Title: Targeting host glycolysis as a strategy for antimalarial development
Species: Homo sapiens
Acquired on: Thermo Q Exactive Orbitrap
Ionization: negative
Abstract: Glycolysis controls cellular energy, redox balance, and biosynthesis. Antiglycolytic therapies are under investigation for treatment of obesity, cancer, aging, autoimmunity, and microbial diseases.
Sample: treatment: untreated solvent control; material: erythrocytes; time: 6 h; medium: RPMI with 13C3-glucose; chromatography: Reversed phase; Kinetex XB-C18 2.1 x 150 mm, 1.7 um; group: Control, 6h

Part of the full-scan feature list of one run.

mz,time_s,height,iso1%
236.065,85,3.5e4,-
313.161,85,3.5e4,-
241.017,85,3.3e4,-
79.984,85,3.1e4,-
314.980,85,3.0e4,-
300.890,85,3.0e4,-
330.879,85,2.9e4,-
420.250,85,2.8e4,-
375.248,85,2.2e4,-
358.940,85,2.0e4,-
194.946,85,2.1e5,-
260.963,85,6.1e4,-
278.043,85,5.8e4,-
262.069,85,5.8e4,-
214.918,85,3.7e4,-
134.924,85,3.0e4,-
157.034,85,2.5e4,-
100.963,85,2.1e4,-
96.968,86,4.0e6,-
201.025,86,3.8e6,10
78.984,86,3.3e6,-
180.065,86,1.0e6,10
78.957,86,9.2e5,-
187.009,86,6.4e5,-
212.090,86,2.8e5,9
228.064,86,1.9e5,-
189.007,86,1.0e5,-
216.928,86,9.7e4,-
232.902,86,9.7e4,-
276.936,86,7.6e4,-
250.046,86,7.0e4,-
343.037,86,5.9e4,-
266.020,86,5.8e4,-
178.050,86,4.7e4,-
154.914,86,4.3e4,-
248.054,86,4.2e4,-
160.934,86,3.9e4,-
258.083,86,3.9e4,-
98.972,86,3.7e4,-
170.079,86,3.5e4,-
373.209,86,3.1e4,-
198.917,86,2.9e4,-
359.014,86,2.8e4,-
274.096,86,2.5e4,-
159.938,86,2.4e4,-
224.965,86,2.4e4,-
301.026,86,2.3e4,-
232.062,86,1.8e4,-
240.978,86,1.8e4,-
156.912,86,1.5e4,-
130.086,87,6.5e6,6
159.014,87,2.7e5,14
178.959,87,1.8e5,15
238.981,87,1.3e5,-
144.998,87,4.1e4,-
288.076,87,3.1e4,-
262.032,87,3.0e4,-
206.981,87,2.8e4,-
214.936,87,2.3e4,-
252.892,87,2.2e4,-
305.068,87,2.2e4,-
160.060,87,2.0e4,-
258.953,87,1.9e4,-
150.947,87,1.9e4,-
320.971,87,1.8e4,-
246.947,87,1.6e4,-
553.664,87,1.6e4,-
426.022,87,1.4e4,-
117.003,88,3.1e4,-
611.144,88,2.3e4,-
220.970,88,2.2e4,-
164.943,88,2.0e4,-
147.029,88,2.0e4,-
292.914,88,1.6e4,-
60.016,88,1.8e6,-
94.979,88,1.5e6,-
176.935,88,8.7e4,-
236.992,88,4.6e4,-
174.946,88,2.7e4,-
165.066,88,1.0e4,-
296.909,89,1.1e4,-
152.885,89,9.5e3,-
64.960,90,1.3e4,-
78.984,91,3.5e6,1
94.979,91,2.9e6,1
75.007,91,4.6e5,-
220.997,91,8.9e4,-
65.957,91,6.5e4,-
80.963,91,5.2e4,-
93.971,91,4.4e4,-
119.974,91,3.0e4,-
210.900,91,2.9e4,-
95.979,91,2.5e4,-
121.990,91,2.4e4,-
136.006,91,2.3e4,-
240.969,91,2.1e4,-
152.001,91,1.9e4,-
112.953,91,1.4e4,-
254.948,91,1.4e4,-
61.988,91,9.5e3,-
178.910,91,2.7e5,-
117.995,91,9.5e4,-
109.990,91,3.5e4,-
163.886,91,3.3e4,-
179.910,91,3.2e4,-
125.961,91,2.6e4,-
255.945,91,1.6e4,-
176.916,91,1.6e4,-
135.970,91,1.4e4,-
60.987,91,1.4e4,-
240.943,91,1.2e4,-
180.906,91,1.2e4,-
114.948,91,1.1e4,-
168.919,91,1.0e4,-
291.040,91,9.0e3,-
96.968,92,2.7e6,-
60.016,92,1.8e6,-
194.905,92,3.5e4,-
95.951,92,3.2e4,-
214.905,92,1.8e4,-
118.991,92,1.5e4,-
118.898,92,1.4e4,-
194.964,92,1.1e4,-
116.927,93,1.8e6,-
134.893,93,1.2e6,-
216.853,93,1.8e5,-
99.924,93,5.6e4,-
254.958,93,4.8e4,-
137.890,93,4.7e4,-
196.894,93,4.6e4,-
212.910,93,4.6e4,-
217.853,93,4.1e4,-
346.055,93,2.5e4,-
214.859,93,1.8e4,-
218.852,93,1.2e4,-
145.086,93,8.9e3,-
158.938,94,1.2e5,-
347.039,94,3.7e4,-
236.948,94,2.2e4,-
156.998,94,1.4e4,-
261.038,94,1.4e4,-
354.061,94,1.3e4,-
246.065,94,1.2e4,-
183.102,94,9.4e3,-
307.047,94,2.2e4,-
306.049,94,1.6e4,-
278.044,94,1.4e4,-
116.958,94,1.1e4,-
138.889,94,1.0e4,-
125.023,94,1.0e4,-
553.664,94,9.1e3,-
130.081,95,2.8e4,-
130.082,95,2.2e4,-
144.065,95,1.5e4,-
146.081,95,1.3e4,-
127.075,95,1.0e4,-
133.013,96,4.4e4,-
174.933,96,2.1e4,-
196.072,96,9.0e3,-
130.094,96,8.5e3,-
180.065,97,3.3e5,11
118.950,97,2.4e4,-
349.046,97,1.7e4,-
115.002,97,1.2e4,-
203.990,97,1.0e4,-
181.061,97,9.3e3,-
116.924,97,9.3e3,-
213.925,97,8.8e3,-
213.907,97,6.4e4,-
196.061,97,1.4e4,-
373.209,97,1.4e4,-
125.070,97,9.7e3,-
60.016,99,1.5e6,-
219.006,99,1.3e4,-
187.108,99,9.8e3,-
68.012,100,1.5e6,-
83.023,100,1.2e6,-
85.003,100,7.8e5,-
78.957,100,5.4e5,-
72.991,100,4.0e5,-
74.023,100,2.5e5,-
91.028,100,9.5e4,-
194.937,100,3.4e4,-
96.975,100,3.1e4,-
138.889,100,1.0e4,-
134.023,100,8.6e3,-
125.927,100,8.5e3,-
60.016,102,1.5e6,-
75.007,102,7.1e5,-
178.050,102,3.4e4,-
85.011,102,1.0e4,-
308.072,104,1.0e4,-
136.050,107,9.3e4,-
137.045,108,1.2e4,-
111.044,108,8.5e3,-
60.016,108,1.2e6,-
434.266,108,9.5e3,-
148.050,110,4.7e4,-
182.045,110,1.0e4,-
138.055,112,1.5e5,7
